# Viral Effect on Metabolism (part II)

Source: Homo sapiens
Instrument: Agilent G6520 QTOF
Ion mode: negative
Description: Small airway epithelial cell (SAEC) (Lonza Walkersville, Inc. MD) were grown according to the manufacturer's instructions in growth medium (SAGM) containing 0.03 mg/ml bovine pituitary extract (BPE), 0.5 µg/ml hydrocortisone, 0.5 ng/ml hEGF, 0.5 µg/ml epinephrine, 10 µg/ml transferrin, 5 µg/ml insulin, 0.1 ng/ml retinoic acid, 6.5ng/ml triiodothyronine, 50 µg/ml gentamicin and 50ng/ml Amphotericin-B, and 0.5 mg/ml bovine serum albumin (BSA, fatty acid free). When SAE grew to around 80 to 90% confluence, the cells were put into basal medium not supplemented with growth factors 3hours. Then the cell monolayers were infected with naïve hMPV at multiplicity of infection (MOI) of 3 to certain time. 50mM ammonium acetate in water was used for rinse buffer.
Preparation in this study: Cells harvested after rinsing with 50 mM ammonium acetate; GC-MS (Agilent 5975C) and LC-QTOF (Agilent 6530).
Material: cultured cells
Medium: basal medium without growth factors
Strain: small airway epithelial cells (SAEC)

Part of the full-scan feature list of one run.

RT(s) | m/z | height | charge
1614 | 278.155 | 1.1e3 | -
1614 | 637.357 | 1.1e3 | -
1615 | 174.059 | 3.4e3 | -
1615 | 444.972 | 3.3e3 | -
1615 | 271.030 | 3.2e3 | -
1615 | 430.974 | 3.2e3 | -
1615 | 487.284 | 2.4e3 | -
1615 | 494.968 | 2.4e3 | -
1615 | 448.269 | 2.4e3 | -
1615 | 404.233 | 1.6e3 | -
1615 | 415.280 | 1.6e3 | -
1615 | 460.303 | 1.4e3 | -
1615 | 431.274 | 1.3e3 | -
1615 | 279.233 | 1.0e3 | -
1615 | 500.277 | 9.9e2 | -
1616 | 594.963 | 3.4e3 | -
1616 | 544.965 | 2.6e3 | -
1616 | 480.969 | 2.4e3 | 3
1616 | 500.657 | 2.4e3 | 2
1616 | 417.270 | 1.8e3 | -
1616 | 457.286 | 1.5e3 | -
1616 | 436.278 | 1.5e3 | -
1616 | 138.942 | 1.4e3 | -
1616 | 511.286 | 1.3e3 | -
1616 | 334.144 | 1.3e3 | -
1616 | 603.347 | 1.3e3 | -
1617 | 196.995 | 2.7e3 | -
1617 | 530.965 | 2.4e3 | -
1617 | 580.964 | 1.4e3 | -
1617 | 563.354 | 1.3e3 | -
1617 | 235.112 | 1.1e3 | -
1617 | 650.411 | 1.1e3 | -
1618 | 583.342 | 2.9e3 | -
1618 | 644.958 | 2.8e3 | -
1618 | 304.171 | 2.1e3 | -
1618 | 437.273 | 1.3e3 | -
1618 | 1002.321 | 1.3e3 | -
1618 | 383.127 | 1.3e3 | -
1618 | 621.353 | 1.2e3 | 1
1618 | 650.420 | 1.2e3 | -
1618 | 665.341 | 1.1e3 | -
1618 | 321.198 | 1.0e3 | -
1618 | 444.252 | 1.0e3 | -
1619 | 584.331 | 1.3e3 | -
1619 | 548.291 | 1.2e3 | -
1619 | 485.275 | 1.2e3 | -
1619 | 626.386 | 1.0e3 | -
1620 | 463.292 | 3.3e3 | -
1620 | 414.253 | 2.6e3 | -
1620 | 637.352 | 1.0e3 | -
1620 | 469.255 | 1.0e3 | -
1621 | 293.178 | 2.5e3 | -
1621 | 253.218 | 1.9e3 | -
1621 | 499.277 | 1.5e3 | -
1621 | 600.374 | 1.2e3 | -
1621 | 456.253 | 1.1e3 | -
1621 | 488.290 | 1.1e3 | -
1622 | 297.156 | 2.6e3 | -
1622 | 418.252 | 1.7e3 | -
1622 | 462.294 | 1.5e3 | -
1622 | 369.106 | 1.4e3 | -
1623 | 262.076 | 1.5e3 | -
1623 | 321.205 | 1.3e3 | -
1623 | 311.170 | 1.3e3 | -
1623 | 369.102 | 1.3e3 | -
1623 | 513.294 | 1.1e3 | -
1623 | 465.283 | 1.1e3 | -
1623 | 429.264 | 1.1e3 | -
1624 | 415.275 | 1.4e3 | -
1624 | 464.295 | 1.4e3 | -
1624 | 625.399 | 1.3e3 | -
1624 | 513.663 | 1.2e3 | -
1624 | 517.285 | 1.1e3 | -
1624 | 457.269 | 1.1e3 | -
1624 | 375.187 | 1.0e3 | -
1625 | 249.977 | 2.0e3 | -
1625 | 287.046 | 1.2e3 | -
1626 | 234.924 | 1.9e3 | -
1626 | 470.256 | 1.9e3 | -
1626 | 307.013 | 1.3e3 | -
1626 | 491.286 | 1.1e3 | -
1626 | 225.074 | 1.1e3 | -
1626 | 665.332 | 1.1e3 | -
1627 | 194.938 | 2.4e3 | -
1628 | 345.091 | 1.6e3 | -
1628 | 255.022 | 1.4e3 | -
1628 | 318.148 | 1.4e3 | -
1628 | 420.254 | 1.3e3 | -
1628 | 457.278 | 1.2e3 | -
1628 | 513.287 | 1.1e3 | -
1629 | 275.106 | 2.3e3 | -
1629 | 291.101 | 1.7e3 | -
1629 | 350.111 | 1.1e3 | -
1630 | 241.216 | 1.7e3 | -
1630 | 248.051 | 1.1e3 | -
1631 | 501.666 | 1.5e3 | -
1631 | 268.155 | 1.4e3 | -
1632 | 663.343 | 1.3e3 | -
1632 | 471.267 | 1.2e3 | -
1632 | 225.078 | 1.2e3 | -
1632 | 168.964 | 1.1e3 | -
1633 | 171.139 | 2.1e3 | -
1633 | 253.221 | 1.1e3 | -
1633 | 388.132 | 1.0e3 | -
1634 | 254.023 | 1.7e3 | -
1634 | 462.281 | 1.3e3 | -
1634 | 635.365 | 1.2e3 | -
1635 | 132.997 | 2.0e3 | -
1635 | 341.028 | 1.1e3 | -
1635 | 415.272 | 1.1e3 | -
1635 | 593.339 | 1.1e3 | -
1636 | 253.069 | 2.9e3 | -
1636 | 220.065 | 1.7e3 | -
1636 | 263.043 | 1.6e3 | -
1636 | 211.065 | 1.2e3 | -
1636 | 423.096 | 9.9e2 | -
1637 | 365.236 | 2.2e3 | -
1637 | 489.293 | 1.7e3 | -
1637 | 445.282 | 1.1e3 | -
1638 | 565.325 | 1.4e3 | -
1639 | 195.036 | 1.5e3 | -
1640 | 419.262 | 1.2e3 | -
1642 | 365.231 | 1.7e3 | -
1642 | 1030.353 | 1.4e3 | 1
1643 | 312.987 | 2.8e3 | -
1644 | 514.673 | 3.1e3 | -
1644 | 194.981 | 1.3e3 | -
1644 | 248.051 | 1.2e3 | -
1644 | 326.021 | 1.0e3 | -
1645 | 262.074 | 1.7e3 | -
1645 | 462.280 | 1.1e3 | -
1645 | 237.093 | 1.0e3 | -
1645 | 621.351 | 1.0e3 | -
1646 | 388.134 | 1.4e3 | -
1646 | 248.048 | 1.3e3 | -
1646 | 350.110 | 1.2e3 | -
1646 | 383.125 | 1.1e3 | -
1646 | 196.905 | 1.0e3 | -
1647 | 515.179 | 1.4e3 | -
1648 | 365.235 | 1.4e3 | -
1648 | 487.280 | 1.3e3 | -
1648 | 255.024 | 1.3e3 | -
1649 | 423.277 | 1.0e3 | -
1650 | 271.081 | 2.1e3 | -
1650 | 450.312 | 1.4e3 | -
1650 | 215.036 | 1.2e3 | -
1650 | 625.386 | 1.2e3 | -
1650 | 462.288 | 1.0e3 | -
1651 | 180.994 | 1.9e3 | -
1651 | 195.034 | 1.5e3 | -
1652 | 286.100 | 1.2e3 | -
1653 | 304.171 | 1.4e3 | -
1653 | 210.973 | 1.0e3 | -
1653 | 388.134 | 9.9e2 | -
1654 | 635.365 | 1.1e3 | -
1654 | 377.186 | 9.9e2 | -
1655 | 489.299 | 1.4e3 | -
1657 | 430.971 | 1.1e3 | -
1657 | 325.186 | 1.1e3 | -
1658 | 450.304 | 1.1e3 | -
1658 | 194.977 | 1.0e3 | -
1660 | 237.092 | 1.2e3 | -
1660 | 236.174 | 1.0e3 | -
1661 | 361.190 | 1.2e3 | -
1663 | 306.076 | 1.5e3 | -
1665 | 254.023 | 1.3e3 | -
1666 | 345.088 | 1.8e3 | -
1666 | 293.890 | 9.9e2 | -
1667 | 344.997 | 1.7e3 | -
1668 | 261.057 | 1.4e3 | -
1669 | 341.027 | 1.4e3 | -
1670 | 276.049 | 1.2e3 | -
1670 | 489.287 | 1.1e3 | -
1671 | 347.213 | 1.3e3 | -
1671 | 119.136 | 1.1e3 | -
1671 | 605.999 | 1.1e3 | -
1672 | 263.041 | 1.9e3 | -
1672 | 418.251 | 1.3e3 | -
1673 | 404.229 | 1.2e3 | -
1673 | 352.035 | 1.1e3 | -
1674 | 462.281 | 1.0e3 | -
1674 | 369.101 | 1.0e3 | -
1675 | 225.074 | 1.2e3 | -
1677 | 304.169 | 1.5e3 | -
1678 | 326.023 | 1.1e3 | -
1680 | 307.011 | 1.8e3 | -
1680 | 345.000 | 1.7e3 | -
1680 | 391.248 | 1.3e3 | -
1680 | 194.983 | 1.1e3 | -
1681 | 402.995 | 1.1e3 | -
1683 | 365.238 | 1.2e3 | -
1683 | 311.169 | 1.2e3 | -
1683 | 215.035 | 1.1e3 | -
1684 | 205.054 | 2.2e3 | -
1684 | 463.289 | 1.3e3 | -
1685 | 288.910 | 1.2e3 | -
1685 | 430.249 | 1.1e3 | -
1688 | 178.046 | 1.1e3 | -
1689 | 391.242 | 1.5e3 | -
1689 | 316.063 | 1.0e3 | -
1691 | 361.190 | 1.1e3 | -
1691 | 215.037 | 1.0e3 | -
1691 | 287.099 | 1.0e3 | -
1691 | 176.927 | 1.0e3 | -
1692 | 489.298 | 1.1e3 | -
1695 | 255.024 | 1.6e3 | -
1699 | 215.035 | 1.2e3 | -
1701 | 195.036 | 1.3e3 | -
1702 | 248.048 | 1.5e3 | -
1702 | 365.244 | 1.2e3 | -
1704 | 276.050 | 1.2e3 | -
1704 | 383.121 | 1.2e3 | -
1705 | 609.354 | 1.3e3 | -
1709 | 288.910 | 1.8e3 | -
1710 | 310.902 | 1.5e3 | -
1710 | 326.021 | 1.1e3 | -
1711 | 350.109 | 1.0e3 | -
1711 | 706.994 | 1.0e3 | -
1712 | 312.989 | 2.2e3 | -
1712 | 192.070 | 1.8e3 | -
1713 | 191.020 | 1.9e3 | -
1713 | 225.078 | 1.5e3 | -
1713 | 263.101 | 9.9e2 | -
1714 | 262.076 | 1.3e3 | -
1714 | 237.093 | 1.1e3 | -
1714 | 261.126 | 1.1e3 | -
1714 | 304.167 | 1.0e3 | -
1715 | 253.071 | 3.4e3 | -
1715 | 263.041 | 2.4e3 | -
1715 | 380.977 | 2.1e3 | -
1715 | 195.034 | 1.4e3 | -
1716 | 352.856 | 9.8e2 | -
1717 | 599.376 | 1.0e3 | 1
1717 | 487.285 | 1.0e3 | -
1719 | 391.242 | 1.1e3 | -
1719 | 383.121 | 1.0e3 | -
1722 | 225.075 | 1.4e3 | -
1722 | 211.065 | 1.4e3 | -
1723 | 255.027 | 1.3e3 | -
1723 | 435.279 | 1.3e3 | -
1723 | 306.076 | 1.0e3 | -
1725 | 248.052 | 1.6e3 | -
1726 | 408.278 | 1.1e3 | -
1726 | 234.049 | 1.0e3 | -
1727 | 186.974 | 1.4e3 | -
1727 | 237.091 | 1.4e3 | -
1729 | 220.067 | 1.3e3 | -
1730 | 194.978 | 1.0e3 | -
1731 | 432.263 | 1.7e3 | -
1731 | 194.906 | 1.7e3 | -
1732 | 180.993 | 2.0e3 | -
1732 | 318.148 | 1.2e3 | -
1733 | 208.935 | 2.9e3 | -
1733 | 591.342 | 1.1e3 | -
1734 | 254.021 | 1.3e3 | -
1735 | 263.044 | 1.8e3 | -
1735 | 119.136 | 1.0e3 | -
1736 | 341.029 | 2.0e3 | -
1736 | 380.973 | 1.9e3 | -
1736 | 544.961 | 1.2e3 | -
1737 | 344.993 | 1.7e3 | -
1737 | 291.099 | 1.6e3 | -
1741 | 417.271 | 1.0e3 | -
1742 | 199.171 | 1.6e3 | -
1742 | 594.965 | 1.2e3 | -
1742 | 129.092 | 1.1e3 | -
1743 | 263.104 | 1.2e3 | -
1743 | 352.038 | 1.1e3 | -
1744 | 430.971 | 1.1e3 | -
1744 | 287.045 | 9.8e2 | -
1746 | 230.990 | 3.1e3 | -
1746 | 327.015 | 2.4e3 | -
1746 | 293.175 | 1.1e3 | -
1747 | 307.011 | 1.9e3 | -
1748 | 291.102 | 1.2e3 | -
1749 | 132.997 | 1.7e3 | -
1750 | 156.948 | 1.7e3 | -
1750 | 304.170 | 1.0e3 | -
1751 | 463.279 | 9.9e2 | -
1753 | 286.099 | 1.5e3 | -
1753 | 234.047 | 1.2e3 | -
1753 | 475.302 | 1.1e3 | -
1753 | 391.242 | 1.0e3 | -
1753 | 277.048 | 9.8e2 | -
1754 | 275.106 | 2.4e3 | -
1754 | 263.042 | 2.2e3 | -
1755 | 881.024 | 1.2e3 | -
1755 | 356.993 | 1.1e3 | -
1757 | 253.217 | 2.0e3 | -
1757 | 383.119 | 1.2e3 | -
1759 | 271.023 | 1.7e3 | -
1759 | 334.143 | 1.2e3 | -
1759 | 448.267 | 1.2e3 | -
1763 | 194.938 | 2.1e3 | -
1763 | 344.996 | 1.7e3 | -
1763 | 194.983 | 1.3e3 | -
1764 | 230.990 | 3.0e3 | -
1764 | 195.034 | 1.4e3 | -
1765 | 276.049 | 1.0e3 | -
1766 | 316.060 | 1.0e3 | -
1766 | 609.353 | 1.0e3 | -
1767 | 365.109 | 1.6e3 | -
1768 | 263.098 | 1.1e3 | -
1769 | 418.249 | 1.2e3 | -
1769 | 417.267 | 1.0e3 | -
1771 | 194.906 | 1.7e3 | -
1771 | 473.285 | 1.3e3 | -
1771 | 463.286 | 1.1e3 | -
1772 | 269.248 | 1.1e3 | -
1772 | 261.126 | 1.0e3 | -
1773 | 344.992 | 1.7e3 | -
1773 | 194.058 | 1.4e3 | -
1773 | 582.367 | 1.1e3 | -
1774 | 402.994 | 1.1e3 | -
1775 | 248.049 | 1.7e3 | -
1775 | 291.102 | 1.7e3 | -
1775 | 345.085 | 1.5e3 | -
1775 | 194.055 | 1.2e3 | -
1775 | 276.048 | 1.0e3 | -
1777 | 210.924 | 1.8e3 | -
1777 | 356.993 | 1.1e3 | -
1777 | 361.189 | 1.0e3 | -
1778 | 435.281 | 1.1e3 | -
1779 | 312.989 | 1.8e3 | -
1779 | 117.000 | 1.5e3 | -
1779 | 255.025 | 1.5e3 | -
1779 | 234.049 | 1.3e3 | -
1780 | 288.910 | 1.4e3 | -
1781 | 210.928 | 1.8e3 | -
1782 | 336.898 | 1.3e3 | -
1782 | 365.254 | 1.1e3 | -
1784 | 220.065 | 1.4e3 | -
1785 | 262.073 | 1.6e3 | -
1785 | 263.100 | 1.2e3 | -
1785 | 391.240 | 1.0e3 | -
1786 | 275.106 | 2.0e3 | 1
1786 | 475.304 | 1.1e3 | -
1786 | 609.360 | 1.0e3 | -
1787 | 605.997 | 1.1e3 | -
1788 | 261.058 | 1.8e3 | -
1790 | 194.904 | 1.1e3 | -
1791 | 337.235 | 1.5e3 | -
1791 | 352.038 | 1.2e3 | -
1794 | 271.026 | 1.8e3 | -
1794 | 129.092 | 1.2e3 | -
1794 | 276.050 | 1.1e3 | -
1796 | 312.986 | 1.8e3 | -
1797 | 307.012 | 1.8e3 | -
1797 | 194.983 | 1.0e3 | -
1799 | 390.251 | 1.1e3 | -
1799 | 293.176 | 1.1e3 | -
1799 | 418.255 | 9.9e2 | -
1802 | 196.992 | 1.3e3 | -
1802 | 195.037 | 1.0e3 | -
1804 | 194.937 | 1.7e3 | -
1804 | 269.044 | 9.9e2 | -
1805 | 258.923 | 1.6e3 | -
1805 | 211.067 | 1.3e3 | -
1805 | 156.946 | 1.3e3 | -
1807 | 210.924 | 1.6e3 | -
1807 | 351.097 | 1.5e3 | -
1811 | 263.041 | 2.3e3 | -
1811 | 344.992 | 1.7e3 | -
1812 | 234.923 | 1.2e3 | -
1812 | 263.103 | 1.0e3 | -
1813 | 255.025 | 1.5e3 | -
1813 | 194.906 | 1.2e3 | -
1813 | 449.284 | 1.0e3 | -
1815 | 430.973 | 1.7e3 | -
1816 | 248.047 | 1.7e3 | -
1816 | 352.037 | 1.0e3 | -
1817 | 253.216 | 3.1e3 | -
1817 | 281.248 | 2.9e3 | 1
1817 | 1041.043 | 2.3e3 | -
1817 | 956.973 | 1.8e3 | -
1817 | 199.170 | 1.8e3 | -
1817 | 311.168 | 1.8e3 | -
1817 | 325.184 | 1.6e3 | -
1817 | 269.246 | 1.4e3 | -
1817 | 882.999 | 1.3e3 | -
1817 | 969.002 | 1.3e3 | -
1817 | 297.153 | 1.2e3 | -
1817 | 365.251 | 1.2e3 | -
1817 | 1174.222 | 1.1e3 | -
1817 | 691.975 | 1.1e3 | -
1817 | 254.139 | 9.8e2 | -
1818 | 394.974 | 2.1e3 | -
1818 | 255.028 | 1.3e3 | -
1818 | 237.090 | 1.2e3 | -
1818 | 461.292 | 1.2e3 | -
1818 | 434.290 | 1.1e3 | -
1818 | 316.063 | 1.0e3 | -
1819 | 271.026 | 1.5e3 | -
1820 | 253.219 | 2.0e3 | -
1820 | 416.265 | 1.8e3 | -
1821 | 448.262 | 1.2e3 | -
1823 | 594.961 | 1.8e3 | -
1824 | 794.945 | 9.9e2 | -
1825 | 271.022 | 1.8e3 | -
1826 | 250.034 | 1.0e3 | -
